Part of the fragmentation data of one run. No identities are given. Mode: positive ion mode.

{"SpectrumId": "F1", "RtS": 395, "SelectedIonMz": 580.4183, "masses": [102.067,133.084,176.098,177.084,177.108,199.123,221.135,239.235,243.096,283.257,308.944,337.103,459.197,481.299,543.359,571.909,572.404,572.913,574.877,577.424,578.397,580.416], "heights": [0.110,0.225,0.060,0.096,0.076,0.098,0.070,0.062,0.076,0.076,0.062,0.064,0.070,0.084,0.058,0.143,0.137,0.092,0.094,0.147,0.082,1.000]}

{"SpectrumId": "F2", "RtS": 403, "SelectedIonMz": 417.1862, "masses": [101.060,105.032,111.044,129.020,177.090,183.103,187.033,201.110,257.070,258.073,259.076,273.166,275.079,276.082,293.090,329.126,347.133,379.105,385.116,401.211,415.276,417.184], "heights": [0.020,0.118,0.042,0.016,0.078,0.015,0.013,0.027,0.079,0.014,0.016,0.034,0.099,0.021,0.016,0.015,0.018,0.037,0.038,0.017,0.014,1.000]}

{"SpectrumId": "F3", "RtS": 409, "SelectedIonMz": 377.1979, "masses": [89.055,105.033,106.036,111.043,113.131,123.041,128.150,129.054,133.085,134.092,147.063,151.096,177.090,178.093,183.101,195.100,195.122,196.125,201.111,255.158,341.263,377.195], "heights": [0.009,0.122,0.019,0.040,0.012,0.014,0.011,0.027,0.062,0.010,0.015,0.010,0.275,0.035,0.033,0.015,0.228,0.031,0.033,0.037,0.021,1.000]}

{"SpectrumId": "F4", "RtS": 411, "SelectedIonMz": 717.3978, "masses": [111.042,129.052,165.087,201.112,223.094,241.103,269.172,274.165,305.074,369.261,401.205,423.199,441.214,474.273,495.255,496.261,499.284,513.265,514.271,578.237,663.480,717.393], "heights": [0.043,0.023,0.020,0.044,0.021,0.031,0.019,0.021,0.034,0.037,0.025,0.024,0.028,0.024,0.096,0.068,0.021,0.112,0.065,0.021,0.022,1.000]}

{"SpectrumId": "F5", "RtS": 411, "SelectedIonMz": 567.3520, "masses": [133.084,177.111,221.138,265.163,271.262,283.170,309.185,315.285,327.198,328.196,353.221,371.225,372.226,553.430,554.435,567.348], "heights": [0.096,0.087,0.071,0.051,0.061,0.027,0.033,0.069,0.029,0.026,0.035,0.465,0.046,0.855,0.104,1.000]}

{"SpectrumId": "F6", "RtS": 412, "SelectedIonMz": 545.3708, "masses": [101.058,111.043,129.054,201.111,255.192,273.168,274.168,291.180,313.236,314.240,327.252,329.155,331.248,345.261,401.214,402.216,419.228,455.293,513.340,531.353,532.355,542.188], "heights": [0.158,0.265,0.294,0.390,0.068,0.637,0.070,0.087,1.000,0.127,0.171,0.279,0.080,0.059,0.678,0.122,0.059,0.062,0.376,0.313,0.070,0.078]}

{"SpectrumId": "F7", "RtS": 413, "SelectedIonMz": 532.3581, "masses": [101.059,111.044,112.049,119.087,129.053,177.085,201.110,219.120,241.178,273.168,274.170,313.235,314.238,315.248,331.245,401.216,402.219,513.341,514.344,529.304,529.348,530.356], "heights": [0.085,0.212,0.055,0.048,0.081,0.045,0.346,0.043,0.049,0.903,0.160,1.000,0.083,0.046,0.073,0.568,0.110,0.169,0.043,0.050,0.089,0.048]}

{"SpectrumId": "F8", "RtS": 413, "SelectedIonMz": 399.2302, "masses": [97.096,105.032,123.042,142.978,177.090,178.094,196.135,201.111,273.174,304.175,337.225,380.329,397.293], "heights": [0.031,0.361,0.097,0.031,1.000,0.125,0.035,0.048,0.038,0.032,0.035,0.033,0.036]}

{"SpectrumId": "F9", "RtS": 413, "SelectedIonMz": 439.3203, "masses": [133.085,145.121,151.095,153.030,163.131,177.110,209.093,221.137,227.102,239.148,240.151,367.259,421.351,422.353,423.358], "heights": [0.284,0.033,0.033,0.033,0.036,0.114,0.043,0.045,0.150,1.000,0.183,0.093,0.474,0.112,0.035]}

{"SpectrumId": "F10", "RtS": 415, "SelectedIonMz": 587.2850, "masses": [105.032,107.041,177.088,178.091,263.129,265.143,269.927,273.174,281.249,285.101,317.015,347.725,352.150,377.208,449.206,490.058,530.286,573.364,584.310,585.264,585.366,587.279], "heights": [0.111,0.036,0.184,0.038,0.047,0.036,0.036,0.042,0.039,0.041,0.036,0.050,0.039,0.038,0.036,0.036,0.044,0.038,0.047,0.140,0.042,1.000]}

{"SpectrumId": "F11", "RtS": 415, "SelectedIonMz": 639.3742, "masses": [133.088,141.112,145.121,146.129,177.091,177.110,183.210,199.167,200.171,221.132,317.256,325.197,353.215,370.218,386.283,436.305,453.333,456.301,584.344,601.374,636.834,639.371], "heights": [0.038,0.050,0.023,0.022,0.028,0.039,0.056,0.055,0.035,0.044,0.026,0.056,0.030,0.024,0.027,0.024,0.029,0.023,0.024,0.026,0.024,1.000]}

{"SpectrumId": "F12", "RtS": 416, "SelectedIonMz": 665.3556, "masses": [101.059,133.099,143.105,144.111,177.090,178.098,267.159,273.168,320.248,325.197,326.205,343.208,365.133,366.136,377.196,388.241,402.217,414.233,421.207,474.658,629.435,663.461], "heights": [0.080,0.071,0.434,0.071,0.357,0.115,0.113,0.099,0.077,0.154,0.082,0.209,0.412,0.132,0.140,0.077,0.082,0.080,0.107,0.085,0.091,1.000]}

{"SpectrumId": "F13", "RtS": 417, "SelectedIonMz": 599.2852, "masses": [105.032,111.045,112.045,123.045,133.083,177.090,183.100,268.921,277.144,303.211,308.135,311.287,371.221,377.195,378.198,379.203,426.165,477.244,482.234,505.244,597.455,599.281], "heights": [0.055,0.021,0.020,0.025,0.021,0.103,0.013,0.014,0.028,0.014,0.016,0.016,0.016,0.090,0.039,0.019,0.016,0.016,0.015,0.028,0.035,1.000]}

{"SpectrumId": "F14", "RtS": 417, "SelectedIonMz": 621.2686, "masses": [105.033,124.082,133.083,163.074,164.080,177.092,177.111,221.117,258.075,283.261,311.294,312.291,321.106,369.128,379.193,419.323,427.176,435.325,567.365,619.293,619.439,621.263], "heights": [0.306,0.061,0.093,0.621,0.065,0.101,0.061,0.135,0.050,0.050,0.078,0.048,0.116,0.098,0.050,0.056,0.071,0.085,0.051,0.095,0.837,1.000]}

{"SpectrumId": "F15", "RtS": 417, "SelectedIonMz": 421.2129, "masses": [105.033,106.038,125.057,131.065,133.085,149.024,177.090,178.092,195.128,205.052,225.041,239.149,280.950,281.055,291.820,334.205,337.105,360.271,401.211,419.276,419.331,421.210], "heights": [0.115,0.015,0.016,0.016,0.027,0.017,0.091,0.037,0.021,0.015,0.014,0.112,0.016,0.084,0.018,0.016,0.016,0.018,0.024,0.033,0.016,1.000]}

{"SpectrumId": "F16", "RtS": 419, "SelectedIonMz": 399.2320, "masses": [105.032,123.044,177.090,178.094], "heights": [0.354,0.037,1.000,0.096]}

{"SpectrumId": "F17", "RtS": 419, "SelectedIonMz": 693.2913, "masses": [102.064,105.035,117.088,131.067,133.086,149.059,150.061,177.089,177.111,184.078,221.133,251.045,311.293,312.296,331.192,365.134,682.643,688.975,689.496,691.303,691.454,693.286], "heights": [0.038,0.068,0.044,0.047,0.064,0.131,0.052,0.093,0.110,0.038,0.091,0.088,0.295,0.053,0.038,0.049,0.038,0.047,0.056,0.053,0.051,1.000]}

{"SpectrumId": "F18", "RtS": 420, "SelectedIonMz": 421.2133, "masses": [105.032,123.044,133.082,137.034,143.118,177.087,177.112,178.092,183.216,239.149,251.046,277.213,281.051,282.065,323.108,357.288,369.274,401.213,402.217,403.223,419.195,421.209], "heights": [0.115,0.035,0.033,0.017,0.019,0.155,0.031,0.019,0.017,0.086,0.024,0.017,0.093,0.030,0.019,0.018,0.019,0.033,0.020,0.019,0.030,1.000]}

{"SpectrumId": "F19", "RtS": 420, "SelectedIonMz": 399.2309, "masses": [105.032,125.059,173.077,177.090,178.093,191.111,289.160,294.168,396.272], "heights": [0.261,0.031,0.034,1.000,0.204,0.031,0.035,0.034,0.033]}

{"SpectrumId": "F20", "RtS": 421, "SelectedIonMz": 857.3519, "masses": [105.032,111.081,123.088,137.094,177.088,223.142,225.086,237.114,243.152,367.267,377.202,399.172,400.184,417.190,418.189,613.924,633.322,764.421,810.290,853.446,853.558,857.346], "heights": [0.104,0.059,0.062,0.116,0.452,0.071,0.065,0.073,0.062,0.068,0.150,0.102,0.062,0.223,0.113,0.068,0.076,0.068,0.065,0.130,0.085,1.000]}

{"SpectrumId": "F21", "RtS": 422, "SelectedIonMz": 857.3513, "masses": [97.103,105.035,123.046,155.104,177.091,306.071,312.258,377.195,378.201,379.197,399.177,400.168,417.187,418.190,419.192,481.156,482.161,821.585,836.383,838.735,853.449,857.349], "heights": [0.041,0.162,0.043,0.079,0.159,0.043,0.057,0.161,0.066,0.071,0.214,0.041,0.241,0.121,0.052,0.077,0.071,0.054,0.054,0.050,0.123,1.000]}

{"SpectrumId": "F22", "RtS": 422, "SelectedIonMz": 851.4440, "masses": [105.035,109.060,111.045,138.090,177.090,201.109,217.090,311.301,315.160,365.130,367.991,377.195,378.197,379.202,417.190,474.273,763.899,781.450,835.376,848.600,849.552,851.442], "heights": [0.135,0.063,0.061,0.066,0.256,0.094,0.066,0.063,0.063,0.084,0.063,0.731,0.292,0.104,0.084,0.063,0.066,0.063,0.201,0.069,0.236,1.000]}

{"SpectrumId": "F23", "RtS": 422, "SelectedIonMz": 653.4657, "masses": [124.079,131.070,133.085,146.090,201.110,265.154,273.167,274.176,311.252,311.291,312.293,337.102,338.102,339.102,365.133,401.210,545.807,546.304,651.327,651.407,651.561,653.464], "heights": [0.169,0.102,0.187,0.098,0.314,0.083,0.139,0.083,0.086,0.493,0.118,1.000,0.318,0.112,0.157,0.143,0.108,0.083,0.128,0.092,0.092,0.422]}

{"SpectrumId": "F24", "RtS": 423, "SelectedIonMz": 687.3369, "masses": [105.032,111.044,174.081,177.090,178.093,201.112,313.165,345.225,346.230,377.194,378.197,417.206,473.270,505.236,545.331,549.263,550.270,668.378,684.392,685.317,685.393,687.334], "heights": [0.188,0.072,0.052,0.620,0.084,0.053,0.052,0.210,0.079,0.266,0.056,0.099,0.053,0.059,0.079,0.146,0.054,0.067,0.177,0.120,0.191,1.000]}

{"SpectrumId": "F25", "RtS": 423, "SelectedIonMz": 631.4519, "masses": [133.084,177.090,178.095,243.123,261.110,262.113,287.090,291.135,311.292,312.293,337.104,377.193,385.252,409.120,410.126,507.195,599.285,622.931,628.468,629.234,629.307,629.425], "heights": [0.056,0.122,0.045,0.035,0.329,0.077,0.049,0.049,0.131,0.039,0.079,0.056,0.046,0.283,0.079,0.078,0.044,0.038,0.037,1.000,0.053,0.039]}

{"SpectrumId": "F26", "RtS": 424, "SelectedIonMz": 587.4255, "masses": [102.066,111.075,133.083,138.135,177.091,177.109,221.136,256.163,296.201,311.289,333.193,347.329,377.207,386.831,570.384,578.915,579.413,579.911,581.394,584.388,585.379,587.423], "heights": [0.046,0.031,0.145,0.029,0.035,0.127,0.040,0.040,0.032,0.034,0.048,0.029,0.051,0.032,0.041,0.061,0.093,0.042,0.039,0.030,0.032,1.000]}

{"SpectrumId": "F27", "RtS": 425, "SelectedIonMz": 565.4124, "masses": [133.085,177.111,202.116,273.169,327.253,328.253,333.186,377.219,401.211,528.352,545.372,546.374,556.898,557.395,557.903,558.406,559.375,559.877,562.393,563.358,563.393,565.409], "heights": [0.206,0.053,0.057,0.057,0.049,0.057,0.046,0.062,0.066,0.047,0.207,0.063,0.562,0.313,0.072,0.050,0.190,0.047,0.150,0.060,0.100,1.000]}

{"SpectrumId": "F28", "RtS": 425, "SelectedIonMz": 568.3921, "masses": [133.083,135.090,177.107,188.100,221.140,279.835,298.162,329.187,353.207,377.194,548.390,556.902,557.395,557.893,559.374,559.672,559.870,565.333,565.408,565.912,566.412,568.388], "heights": [0.069,0.060,0.054,0.076,0.064,0.050,0.055,0.071,0.059,0.104,0.067,0.183,0.197,0.069,0.128,0.052,0.105,0.064,0.570,1.000,0.451,0.635]}

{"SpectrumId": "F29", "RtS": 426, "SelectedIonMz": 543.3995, "masses": [102.067,133.086,146.093,177.112,273.166,327.250,337.101,339.715,399.270,421.234,436.770,493.352,510.492,512.862,519.003,534.882,535.387,535.884,537.359,537.863,538.357,543.396], "heights": [0.037,0.095,0.027,0.070,0.038,0.085,0.044,0.027,0.036,0.024,0.047,0.027,0.025,0.029,0.027,0.406,0.261,0.118,0.126,0.097,0.037,1.000]}

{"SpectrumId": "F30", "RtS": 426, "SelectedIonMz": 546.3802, "masses": [133.084,221.139,243.145,273.170,327.245,331.167,333.184,337.100,420.239,428.759,436.771,460.276,534.880,535.386,535.882,537.360,537.863,543.344,543.396,543.897,544.401,546.376], "heights": [0.132,0.081,0.069,0.129,0.088,0.057,0.108,0.100,0.061,0.072,0.072,0.062,0.311,0.281,0.121,0.252,0.169,0.070,0.641,1.000,0.386,0.686]}

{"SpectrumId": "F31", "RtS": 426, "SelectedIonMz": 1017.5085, "masses": [105.032,111.043,129.051,177.091,196.079,201.104,273.166,311.289,377.188,423.196,441.209,495.255,545.236,546.236,641.314,695.356,745.342,799.401,1013.578,1014.574,1015.492,1017.502], "heights": [0.057,0.052,0.048,0.050,0.037,0.051,0.038,0.089,0.051,0.042,0.066,0.039,0.083,0.039,0.112,0.048,0.038,0.042,0.056,0.051,0.238,1.000]}

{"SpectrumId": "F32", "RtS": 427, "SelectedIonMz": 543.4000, "masses": [131.070,133.087,233.075,273.172,327.252,328.255,345.202,377.186,378.195,401.217,498.487,510.011,525.381,527.351,534.884,535.375,535.896,537.360,537.595,537.853,541.370,543.397], "heights": [0.120,0.104,0.116,0.198,0.189,0.129,0.110,0.135,0.123,0.097,0.113,0.141,0.101,0.113,0.437,0.308,0.120,0.280,0.094,0.104,0.116,1.000]}

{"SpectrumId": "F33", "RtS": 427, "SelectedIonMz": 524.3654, "masses": [133.085,177.111,221.133,333.184,377.214,414.761,415.255,417.240,427.301,512.871,513.373,513.871,514.372,515.350,515.854,516.352,521.212,521.384,521.885,522.211,522.384,524.363], "heights": [0.226,0.122,0.071,0.107,0.096,0.074,0.074,0.088,0.068,0.542,0.363,0.234,0.073,0.343,0.267,0.125,0.285,1.000,0.740,0.117,0.267,0.938]}

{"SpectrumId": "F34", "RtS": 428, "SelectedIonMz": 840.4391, "masses": [105.033,111.043,157.099,171.126,177.089,181.061,181.128,183.105,201.114,301.162,302.165,365.140,377.193,403.208,427.250,501.263,502.292,552.522,573.314,777.397,838.547,840.432], "heights": [0.397,0.142,0.128,0.128,0.708,0.123,0.132,0.119,0.164,0.502,0.233,0.192,0.352,0.123,0.132,0.429,0.146,0.128,0.142,0.132,0.155,1.000]}

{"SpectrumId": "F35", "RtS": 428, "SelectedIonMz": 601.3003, "masses": [105.034,111.044,156.106,177.088,178.090,183.122,185.096,188.103,197.088,243.149,251.052,257.169,261.110,283.260,365.135,393.305,417.249,423.330,437.269,598.389,599.347,601.297], "heights": [0.047,0.029,0.031,0.078,0.030,0.038,0.030,0.032,0.031,0.036,0.029,0.029,0.031,0.052,0.124,0.029,0.031,0.030,0.029,0.029,0.041,1.000]}

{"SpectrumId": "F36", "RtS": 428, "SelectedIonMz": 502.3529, "masses": [133.085,177.089,177.111,243.148,289.155,329.305,333.192,377.214,384.240,392.738,395.222,490.856,491.356,491.860,492.359,493.333,493.836,494.337,499.370,499.870,500.373,502.349], "heights": [0.168,0.278,0.172,0.081,0.104,0.085,0.178,0.110,0.093,0.151,0.162,0.902,0.633,0.267,0.170,0.865,0.479,0.199,0.929,0.674,0.434,1.000]}

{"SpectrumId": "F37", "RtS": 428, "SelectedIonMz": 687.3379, "masses": [105.030,106.040,129.052,131.086,149.087,155.040,163.080,209.040,212.124,227.122,231.209,300.676,311.296,325.207,331.177,337.100,351.178,489.359,526.229,556.840,685.318,687.334], "heights": [0.089,0.089,0.086,0.089,0.119,0.093,0.130,0.086,0.112,0.108,0.089,0.108,0.130,0.100,0.086,0.115,0.093,0.086,0.115,0.093,0.472,1.000]}

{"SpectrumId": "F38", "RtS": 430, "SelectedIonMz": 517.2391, "masses": [105.033,111.043,112.046,123.043,129.052,177.089,178.093,201.110,257.069,273.168,275.079,329.126,377.195,379.105,385.116,400.196,401.214,437.244,439.166,448.234,457.173,517.237], "heights": [0.123,0.074,0.024,0.031,0.049,0.365,0.066,0.169,0.053,0.084,0.068,0.030,0.037,0.056,0.027,0.031,0.038,0.026,0.038,0.061,0.158,1.000]}

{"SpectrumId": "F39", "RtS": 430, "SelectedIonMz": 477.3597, "masses": [122.062,133.085,177.110,197.227,276.155,297.238,329.294,362.220,370.736,371.242,373.211,460.293,460.330,468.842,469.346,469.846,470.352,471.319,471.827,472.321,475.314,477.357], "heights": [0.052,0.158,0.063,0.065,0.073,0.054,0.080,0.075,0.153,0.078,0.062,0.072,0.062,1.000,0.363,0.249,0.057,0.307,0.148,0.065,0.098,0.566]}

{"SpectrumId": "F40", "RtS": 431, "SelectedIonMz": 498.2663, "masses": [101.058,105.032,111.043,128.081,129.055,177.090,178.093,183.099,201.111,202.113,228.135,255.158,273.169,328.189,328.687,337.193,377.192,401.216,402.219,428.740,473.273,496.384], "heights": [0.066,0.122,0.082,0.057,0.081,1.000,0.145,0.061,0.373,0.053,0.256,0.040,0.205,0.166,0.064,0.038,0.084,0.275,0.077,0.042,0.145,0.082]}

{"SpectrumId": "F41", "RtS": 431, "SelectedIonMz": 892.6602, "masses": [85.104,123.044,131.088,133.083,177.108,221.135,224.168,285.276,309.180,311.294,312.301,345.231,346.936,435.226,656.541,672.346,875.628,876.628,877.652,889.450,890.459,892.657], "heights": [0.012,0.014,0.011,0.016,0.015,0.011,0.012,0.015,0.012,0.022,0.013,0.011,0.011,0.016,0.012,0.012,0.056,0.022,0.014,0.080,0.032,1.000]}

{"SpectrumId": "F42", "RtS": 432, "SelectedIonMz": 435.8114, "masses": [105.033,119.082,133.086,136.998,177.107,199.120,205.086,251.041,294.179,318.197,329.185,329.689,416.308,417.331,424.818,425.315,425.822,427.295,427.797,433.330,433.833,435.807], "heights": [0.086,0.105,0.127,0.119,0.109,0.096,0.084,0.084,0.117,0.127,0.261,0.125,0.084,0.086,0.310,0.191,0.109,1.000,0.472,0.133,0.133,0.460]}

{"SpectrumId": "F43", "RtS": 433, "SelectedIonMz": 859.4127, "masses": [105.033,111.042,115.076,177.089,178.090,183.101,315.178,377.191,378.199,399.175,483.219,537.265,545.234,546.240,599.282,737.369,738.379,745.342,746.352,799.389,855.459,859.408], "heights": [0.025,0.019,0.030,0.060,0.015,0.015,0.017,0.017,0.028,0.021,0.051,0.029,0.049,0.015,0.025,0.019,0.016,0.017,0.014,0.014,0.018,1.000]}

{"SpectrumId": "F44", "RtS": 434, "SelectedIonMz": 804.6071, "masses": [113.134,117.101,126.099,177.090,184.070,221.138,224.028,329.298,347.129,349.273,421.247,458.159,461.377,479.352,566.314,591.353,646.817,721.306,783.561,787.577,788.570,804.606], "heights": [0.033,0.040,0.035,0.033,0.043,0.056,0.032,0.033,0.032,0.036,0.033,0.035,0.033,0.032,0.038,0.036,0.033,0.035,0.038,0.117,0.079,1.000]}

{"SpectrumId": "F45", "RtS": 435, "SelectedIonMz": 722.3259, "masses": [105.031,133.089,155.099,177.089,221.132,283.261,284.265,337.102,365.130,599.280,701.535,710.477,712.966,718.474,718.555,718.993,719.299,719.492,719.561,720.301,720.428,722.321], "heights": [0.207,0.077,0.053,0.151,0.047,0.376,0.108,0.043,0.048,0.050,0.067,0.043,0.043,0.065,0.321,0.094,0.252,0.070,0.067,0.077,0.062,1.000]}

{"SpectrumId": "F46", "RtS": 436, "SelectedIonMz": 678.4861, "masses": [105.033,111.038,133.086,177.088,177.108,210.126,283.261,284.263,285.266,337.104,338.106,365.135,366.137,461.283,668.438,674.528,674.970,675.533,675.964,676.426,676.942,678.483], "heights": [0.032,0.024,0.054,0.035,0.039,0.029,0.175,0.060,0.030,0.232,0.050,0.608,0.100,0.039,0.032,0.042,0.060,0.052,0.036,0.043,0.115,1.000]}

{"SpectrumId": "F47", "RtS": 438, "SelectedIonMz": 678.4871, "masses": [177.112,254.138,283.261,284.265,327.713,337.102,338.104,365.134,366.138,401.705,417.785,439.792,452.770,668.435,670.640,674.537,674.975,675.475,675.544,675.964,676.948,678.477], "heights": [0.107,0.137,0.734,0.283,0.099,0.388,0.185,1.000,0.191,0.078,0.078,0.078,0.084,0.110,0.099,0.152,0.152,0.143,0.176,0.099,0.412,0.821]}

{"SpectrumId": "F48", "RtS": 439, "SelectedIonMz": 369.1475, "masses": [105.033,106.037,123.045,166.999,177.091,178.092,179.005,185.012,203.023,209.042,239.053,257.069,258.074,271.027,275.079,289.036,307.049,308.130,345.099,361.094,363.116,369.145], "heights": [0.277,0.033,0.025,0.032,0.137,0.029,0.049,0.035,0.063,0.033,0.028,0.077,0.028,0.037,0.124,0.030,0.025,0.025,0.034,0.028,0.043,1.000]}

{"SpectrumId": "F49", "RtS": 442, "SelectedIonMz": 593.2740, "masses": [105.033,177.088,178.092,183.103,237.101,249.100,249.153,257.810,277.157,283.256,285.267,287.122,293.214,342.271,356.295,366.136,377.190,486.320,539.293,569.327,591.374,593.271], "heights": [0.081,0.037,0.025,0.017,0.017,0.017,0.017,0.015,0.015,0.023,0.015,0.015,0.030,0.015,0.020,0.025,0.023,0.016,0.019,0.016,0.043,1.000]}

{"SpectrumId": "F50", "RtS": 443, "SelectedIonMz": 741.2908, "masses": [105.032,111.044,123.043,177.088,178.095,201.107,202.110,255.193,327.249,329.153,349.169,365.134,366.139,369.140,377.194,392.214,401.216,655.414,737.295,738.294,739.285,741.289], "heights": [0.210,0.048,0.075,0.138,0.041,0.028,0.034,0.043,0.031,0.051,0.032,0.247,0.044,0.029,0.056,0.039,0.095,0.037,0.064,0.063,0.046,1.000]}

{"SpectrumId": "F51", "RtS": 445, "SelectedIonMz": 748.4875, "masses": [101.058,105.033,111.043,163.076,201.110,251.045,255.192,273.167,313.236,343.151,360.180,369.295,391.204,401.216,402.215,473.273,513.337,601.325,602.324,713.438,731.459,748.480], "heights": [0.142,0.193,0.140,0.603,0.279,1.000,0.153,0.381,0.379,0.479,0.182,0.151,0.253,0.262,0.231,0.162,0.131,0.144,0.250,0.268,0.346,0.479]}

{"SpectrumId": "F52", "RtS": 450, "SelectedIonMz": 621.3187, "masses": [105.033,106.036,111.043,123.042,129.053,177.090,178.093,233.076,241.099,377.197,378.196,379.198,380.197,399.182,400.176,417.189,418.189,617.792,618.302,618.801,619.297,621.315], "heights": [0.109,0.017,0.016,0.009,0.010,0.070,0.016,0.037,0.009,0.017,0.035,0.015,0.009,0.011,0.015,0.051,0.024,0.010,0.010,0.009,0.009,1.000]}

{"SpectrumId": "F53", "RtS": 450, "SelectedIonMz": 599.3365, "masses": [101.058,105.032,106.038,111.043,123.044,137.034,177.090,183.101,201.112,265.082,273.174,328.185,377.195,378.198,379.203,401.214,405.242,596.381,597.385], "heights": [0.044,0.178,0.053,0.124,0.040,0.062,0.440,0.057,0.094,0.088,0.043,0.052,1.000,0.246,0.052,0.072,0.038,0.136,0.046]}

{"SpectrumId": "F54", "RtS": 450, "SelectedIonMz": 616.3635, "masses": [105.033,111.042,123.043,177.090,178.094,201.112,265.083,275.078,377.194,378.200,405.239,477.294,478.298,599.336], "heights": [0.182,0.070,0.030,0.350,0.060,0.034,0.042,0.046,1.000,0.227,0.055,0.044,0.032,0.102]}

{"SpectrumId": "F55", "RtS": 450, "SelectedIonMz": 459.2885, "masses": [145.121,175.012,176.014,199.023,200.024,203.030,217.032,219.044,222.160,251.046,273.097,285.951,319.128,320.133,321.135,329.153,386.229,414.177,415.183,457.300,457.369,459.287], "heights": [0.407,0.101,0.052,0.051,0.037,0.049,0.070,0.045,0.040,0.076,0.067,0.037,1.000,0.262,0.058,0.054,0.037,0.043,0.064,0.072,0.055,0.212]}

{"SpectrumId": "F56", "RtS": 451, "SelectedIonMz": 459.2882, "masses": [99.045,103.054,138.862,145.122,146.125,161.127,165.166,175.014,176.017,201.029,242.966,245.053,263.067,319.129,320.132,321.134,345.671,384.932,415.191,416.197,457.312,459.283], "heights": [0.036,0.039,0.041,0.427,0.112,0.037,0.041,0.259,0.077,0.104,0.036,0.070,0.055,1.000,0.197,0.042,0.041,0.037,0.125,0.047,0.093,0.243]}

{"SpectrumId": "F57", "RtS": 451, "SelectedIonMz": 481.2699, "masses": [95.084,109.071,109.098,165.087,170.103,185.114,227.140,231.169,234.120,236.129,251.046,283.170,325.249,341.111,341.172,342.114,372.237,391.179,413.181,461.306,466.384,481.267], "heights": [0.023,0.023,0.024,0.023,0.025,0.026,0.029,0.022,0.030,0.025,0.029,0.025,0.025,0.153,0.031,0.039,0.023,0.027,0.033,0.038,0.051,1.000]}

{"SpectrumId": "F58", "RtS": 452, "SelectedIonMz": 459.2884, "masses": [124.116,145.121,175.014,245.057,261.253,263.068,319.130,320.131,416.181,457.251,457.299,459.287], "heights": [0.032,0.551,0.192,0.034,0.034,0.101,1.000,0.136,0.031,0.093,0.063,0.509]}

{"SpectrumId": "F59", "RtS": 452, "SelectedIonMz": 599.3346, "masses": [105.032,106.035,111.043,137.035,177.089,178.091,183.104,201.111,265.080,273.168,277.189,337.141,377.193,378.200,379.202,405.236,477.291,595.379,596.381,597.386], "heights": [0.226,0.033,0.049,0.048,0.326,0.038,0.039,0.055,0.049,0.046,0.033,0.044,1.000,0.228,0.046,0.043,0.051,0.068,0.283,0.152]}

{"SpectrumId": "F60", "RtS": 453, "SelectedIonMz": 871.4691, "masses": [185.112,196.996,341.111,342.113,343.118,481.268,482.270,483.274], "heights": [0.103,0.042,0.513,0.039,0.033,1.000,0.313,0.053]}

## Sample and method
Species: Homo sapiens
Mass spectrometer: maXis
Preparation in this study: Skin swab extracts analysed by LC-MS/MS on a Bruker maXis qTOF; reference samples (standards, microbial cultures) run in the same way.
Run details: material: skin swab
Project: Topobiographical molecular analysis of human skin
